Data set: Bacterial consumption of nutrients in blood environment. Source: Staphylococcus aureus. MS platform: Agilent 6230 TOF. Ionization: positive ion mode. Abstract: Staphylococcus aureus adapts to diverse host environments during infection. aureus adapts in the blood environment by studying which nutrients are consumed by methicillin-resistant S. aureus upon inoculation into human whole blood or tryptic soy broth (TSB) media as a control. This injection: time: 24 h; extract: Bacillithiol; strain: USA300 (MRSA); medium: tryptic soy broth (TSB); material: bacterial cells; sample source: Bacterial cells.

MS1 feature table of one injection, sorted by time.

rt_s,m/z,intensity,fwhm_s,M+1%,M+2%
123,284.112,1.1e4,9,-,-
123,70.065,1.0e4,53,-,-
123,297.144,8.4e3,9,-,-
123,514.220,7.6e3,4,-,-
123,437.233,6.6e3,14,-,-
123,640.398,6.4e3,5,-,-
123,427.197,6.2e3,6,-,-
124,519.345,1.3e4,9,-,-
124,457.200,1.2e4,8,-,-
124,824.223,1.1e4,243,-,-
124,346.275,1.1e4,5,-,-
124,520.345,1.1e4,21,-,-
124,483.262,7.5e3,13,-,-
125,261.135,2.3e4,13,-,-
125,218.121,2.0e4,4,-,-
125,485.183,1.8e4,24,-,-
125,275.076,1.5e4,5,-,-
125,254.111,1.0e4,4,-,-
125,333.202,9.4e3,6,-,-
125,329.286,8.7e3,7,-,-
126,261.092,1.2e4,5,-,-
126,400.316,1.1e4,14,-,-
126,388.253,8.1e3,13,-,-
126,227.109,7.7e3,12,-,-
126,356.297,6.3e3,6,-,-
126,273.171,6.1e3,11,-,-
126,536.288,6.0e3,6,-,-
127,624.356,1.2e4,5,-,-
127,284.107,8.5e3,11,-,-
127,441.230,7.9e3,11,-,-
127,285.105,7.6e3,29,-,-
127,525.234,7.3e3,31,-,-
128,287.140,2.2e4,11,-,-
128,168.068,1.8e4,7,-,-
128,425.172,1.2e4,8,-,-
128,299.098,6.4e3,6,-,-
129,338.117,3.4e4,9,-,-
129,360.098,1.9e4,9,-,-
129,448.248,1.7e4,11,-,-
129,215.039,1.3e4,17,-,-
129,515.198,7.9e3,14,-,-
129,432.279,6.0e3,11,-,-
130,298.099,3.4e4,8,-,-
130,558.376,1.8e4,7,-,-
130,339.125,1.7e4,9,-,-
130,762.525,1.5e4,8,72,-
130,257.229,1.2e4,4,-,-
130,449.219,1.1e4,4,-,-
130,473.113,1.1e4,38,-,-
130,188.131,1.1e4,8,-,-
130,55.053,1.0e4,60,-,-
130,356.140,9.7e3,12,-,-
130,273.083,9.3e3,11,-,-
130,56.050,7.6e3,5,-,-
130,466.243,7.1e3,5,-,-
130,566.299,6.4e3,5,-,-
131,212.154,4.7e4,8,-,-
131,75.093,4.1e4,19,-,-
131,575.415,7.4e3,34,-,-
131,526.246,6.3e3,6,-,-
132,399.247,1.7e4,12,-,-
132,227.112,7.0e3,7,-,-
133,226.182,6.0e3,17,-,-
134,198.076,1.5e4,6,-,-
134,291.209,9.9e3,7,-,-
134,264.115,9.5e3,17,-,-
134,201.094,8.9e3,16,-,-
134,458.383,8.5e3,31,-,-
134,1008.493,7.2e3,165,-,-
135,266.117,1.8e4,8,-,-
135,451.207,1.1e4,24,-,-
135,343.133,8.6e3,5,-,-
135,471.213,7.1e3,17,-,-
135,424.245,6.7e3,7,-,-
135,263.188,6.4e3,25,-,-
135,189.119,6.2e3,13,-,-
135,402.190,5.9e3,38,-,-
136,171.045,2.7e4,29,-,-
136,112.999,2.6e4,19,-,-
136,103.090,1.8e4,81,-,-
136,151.128,1.0e4,42,-,-
136,244.142,9.7e3,26,-,-
136,259.194,7.6e3,16,-,-
137,238.098,2.9e4,12,-,-
137,450.285,2.8e4,8,-,-
137,162.148,2.2e4,103,-,-
137,451.299,1.4e4,8,-,-
137,55.029,1.3e4,111,-,-
137,520.343,8.4e3,18,-,-
137,403.223,5.9e3,9,-,-
138,511.207,2.5e4,9,31,-
138,83.060,9.0e3,86,-,-
138,367.162,8.6e3,12,-,-
138,155.118,8.1e3,118,-,-
138,518.259,7.3e3,52,-,-
138,273.175,6.3e3,9,-,-
139,269.107,3.4e4,96,-,-
139,520.416,1.9e4,67,-,-
139,325.118,1.8e4,8,-,-
139,372.255,1.6e4,11,-,-
